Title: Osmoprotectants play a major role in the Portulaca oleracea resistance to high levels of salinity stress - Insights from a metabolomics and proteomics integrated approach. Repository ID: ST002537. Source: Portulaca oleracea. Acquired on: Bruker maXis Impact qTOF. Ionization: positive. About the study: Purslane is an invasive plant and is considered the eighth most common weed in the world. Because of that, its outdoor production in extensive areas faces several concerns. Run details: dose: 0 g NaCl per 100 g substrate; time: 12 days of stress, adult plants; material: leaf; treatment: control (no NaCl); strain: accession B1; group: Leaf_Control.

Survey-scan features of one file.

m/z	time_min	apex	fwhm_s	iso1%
413.3	16.77	3.8e3	11	-
101.1	16.79	1.3e4	95	-
606.4	16.80	3.5e3	24	-
393.3	16.82	3.5e3	2	-
667.0	16.86	3.9e3	30	-
523.3	16.88	3.6e3	5	-
413.3	16.91	3.7e3	4	-
393.3	16.91	3.6e3	3	-
393.3	16.93	3.7e3	3	-
457.3	16.95	4.6e3	4	-
369.3	16.95	7.7e3	6	22
413.3	16.95	5.3e3	5	-
178.1	16.96	7.1e3	57	-
309.1	16.98	4.9e3	106	-
122.0	17.01	3.3e4	16	-
273.1	17.02	7.1e3	109	-
102.1	17.02	1.9e4	5	-
124.0	17.03	1.5e4	7	-
371.2	17.03	5.5e3	20	-
325.3	17.05	1.7e4	7	20
91.0	17.05	1.1e4	6	-
159.0	17.05	7.9e3	5	-
130.2	17.05	4.5e3	5	-
227.0	17.06	1.7e4	4	-
178.1	17.06	1.4e4	9	14
132.0	17.06	7.3e3	15	-
524.3	17.06	3.3e3	7	-
430.9	17.06	3.3e3	4	-
362.9	17.06	3.2e3	4	-
406.3	17.08	6.8e3	8	29
256.3	17.08	4.4e3	9	-
102.1	17.08	3.3e4	7	-
242.9	17.08	1.8e4	7	-
378.9	17.08	4.4e3	6	-
174.9	17.08	3.7e3	9	-
394.9	17.09	5.3e3	6	-
124.0	17.10	1.2e4	5	-
522.6	17.10	3.6e3	11	-
462.9	17.11	3.4e3	6	-
258.9	17.11	1.6e4	6	-
